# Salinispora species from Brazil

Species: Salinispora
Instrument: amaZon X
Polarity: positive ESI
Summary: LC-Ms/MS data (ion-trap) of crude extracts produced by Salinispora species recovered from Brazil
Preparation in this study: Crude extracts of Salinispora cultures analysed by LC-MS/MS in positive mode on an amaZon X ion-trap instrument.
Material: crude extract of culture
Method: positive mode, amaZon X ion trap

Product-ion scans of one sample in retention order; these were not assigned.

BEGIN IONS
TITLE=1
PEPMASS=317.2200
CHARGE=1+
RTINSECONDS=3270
271.1784 407
261.1478 672
248.8645 185
234.0855 999
227.1157 270
END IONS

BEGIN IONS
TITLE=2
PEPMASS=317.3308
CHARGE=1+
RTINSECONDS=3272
285.0858 999
248.9550 129
END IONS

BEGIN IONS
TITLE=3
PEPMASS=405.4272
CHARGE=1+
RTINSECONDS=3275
405.4316 110
360.2528 165
359.1503 201
336.1666 211
335.0917 696
294.1904 122
293.1363 999
269.2731 219
242.9846 112
235.0542 123
END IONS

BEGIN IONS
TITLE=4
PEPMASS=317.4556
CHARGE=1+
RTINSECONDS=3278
273.1473 999
END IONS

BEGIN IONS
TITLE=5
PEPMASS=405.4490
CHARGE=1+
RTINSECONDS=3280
360.3046 102
359.2029 312
337.1172 100
336.2717 174
335.1584 920
321.2664 535
293.2015 999
266.2731 253
265.1168 126
238.0231 118
END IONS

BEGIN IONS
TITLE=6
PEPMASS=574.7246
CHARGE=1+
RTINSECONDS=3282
554.8926 72
554.3508 184
553.8604 493
553.4148 999
463.2987 22
449.3211 28
393.2067 26
END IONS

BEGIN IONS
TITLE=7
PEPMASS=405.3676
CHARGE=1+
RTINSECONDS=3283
360.1385 220
336.1805 230
335.3857 197
335.1837 634
326.3672 211
321.1348 333
293.1213 999
281.0544 261
236.1484 235
223.0234 198
END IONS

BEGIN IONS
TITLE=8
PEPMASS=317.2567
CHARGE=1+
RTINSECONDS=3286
261.0166 737
200.0236 999
END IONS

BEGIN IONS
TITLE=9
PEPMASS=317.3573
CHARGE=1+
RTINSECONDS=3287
288.9588 999
END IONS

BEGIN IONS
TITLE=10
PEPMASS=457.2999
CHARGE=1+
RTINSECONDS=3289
411.4323 62
390.0857 49
389.1558 56
370.0940 45
369.2001 442
343.1808 77
314.1030 129
313.1398 999
275.0749 83
261.1341 180
END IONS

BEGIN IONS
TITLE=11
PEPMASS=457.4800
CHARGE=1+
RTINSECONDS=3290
411.2936 219
389.1177 85
370.1884 85
369.1909 415
343.2364 196
319.0857 85
314.0940 254
313.1313 999
262.0954 79
261.1103 463
END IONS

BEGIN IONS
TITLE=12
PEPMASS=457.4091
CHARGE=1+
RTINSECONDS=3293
411.2021 67
399.3046 94
397.2420 56
389.2228 82
370.1722 111
369.2269 401
343.1681 113
313.1399 999
275.0236 52
261.1198 280
END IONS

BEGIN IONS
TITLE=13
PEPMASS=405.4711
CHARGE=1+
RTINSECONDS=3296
387.1953 322
360.2494 123
359.1491 287
335.1992 999
322.1501 439
321.2017 291
295.2414 159
293.1193 875
289.1171 216
278.3353 132
END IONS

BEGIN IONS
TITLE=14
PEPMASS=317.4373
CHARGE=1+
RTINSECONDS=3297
287.1165 999
261.0518 187
215.2411 555
END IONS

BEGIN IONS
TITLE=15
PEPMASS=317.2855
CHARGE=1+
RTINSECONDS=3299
271.0842 156
257.1457 147
249.0548 784
233.0856 408
200.1798 999
END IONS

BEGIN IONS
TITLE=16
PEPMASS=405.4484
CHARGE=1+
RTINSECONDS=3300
387.2421 87
369.2421 95
359.1614 281
337.1075 126
335.1349 999
323.0893 140
321.2551 136
315.1796 83
293.1629 499
277.2227 155
END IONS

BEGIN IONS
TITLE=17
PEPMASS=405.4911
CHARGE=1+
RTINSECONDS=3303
387.1379 99
363.0233 253
360.4303 203
359.0854 184
336.2169 790
335.1743 620
298.0541 95
293.9918 189
293.1294 999
268.9606 153
END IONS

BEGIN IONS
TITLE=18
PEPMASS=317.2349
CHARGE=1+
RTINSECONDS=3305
218.9604 999
END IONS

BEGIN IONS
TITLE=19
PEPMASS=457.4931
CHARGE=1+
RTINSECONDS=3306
419.3245 46
411.2841 85
397.1484 104
370.3265 53
369.2322 475
343.1991 49
314.0819 60
313.1437 999
309.1799 46
261.1052 290
END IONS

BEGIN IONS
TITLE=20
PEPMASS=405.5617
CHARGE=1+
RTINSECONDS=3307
387.1169 83
360.2059 285
335.2276 999
327.1794 150
315.2052 179
293.1922 369
291.1170 91
277.1961 94
235.0230 81
220.1168 99
END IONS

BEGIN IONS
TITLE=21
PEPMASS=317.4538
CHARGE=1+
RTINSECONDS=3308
272.1398 778
259.1465 129
256.3335 999
244.9920 540
END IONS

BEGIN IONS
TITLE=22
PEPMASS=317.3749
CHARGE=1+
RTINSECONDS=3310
287.0860 959
259.1793 999
245.0233 924
END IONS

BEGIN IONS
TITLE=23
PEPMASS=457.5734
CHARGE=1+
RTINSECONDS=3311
411.1903 71
370.1926 135
369.2309 332
346.1169 49
343.3179 90
314.1215 128
313.1195 999
261.1081 333
248.1797 49
236.9920 55
END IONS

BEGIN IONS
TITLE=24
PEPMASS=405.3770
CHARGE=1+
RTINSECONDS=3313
375.2743 280
374.1483 188
373.2427 165
359.0730 214
357.0547 116
336.1792 121
335.1836 999
320.3043 125
293.1717 974
213.1482 120
END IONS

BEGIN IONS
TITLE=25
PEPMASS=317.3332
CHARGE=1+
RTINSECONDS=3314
301.0729 36
287.1158 591
261.0545 649
227.1796 999
END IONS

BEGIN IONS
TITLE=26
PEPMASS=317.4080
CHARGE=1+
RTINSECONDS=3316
287.8669 999
272.0828 235
271.0853 247
262.0971 291
259.0529 489
END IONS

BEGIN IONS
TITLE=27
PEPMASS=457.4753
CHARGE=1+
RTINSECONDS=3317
455.3533 83
428.2344 56
411.2551 62
389.2742 50
370.2257 93
369.2280 335
343.2076 52
314.1465 153
313.1224 999
261.1523 269
END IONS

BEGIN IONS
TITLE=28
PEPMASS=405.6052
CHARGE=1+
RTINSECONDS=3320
387.3102 86
359.1829 158
354.2417 113
335.2444 999
322.1172 100
321.1859 251
317.1169 149
293.1089 727
277.1797 107
264.2111 95
END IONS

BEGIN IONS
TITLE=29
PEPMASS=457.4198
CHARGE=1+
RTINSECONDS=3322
429.3983 48
411.2440 44
389.1253 74
370.1963 163
369.2513 317
343.1749 116
314.1506 103
313.1434 999
261.1190 297
233.0862 48
END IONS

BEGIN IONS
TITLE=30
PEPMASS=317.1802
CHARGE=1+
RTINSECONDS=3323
271.0222 999
261.0724 55
END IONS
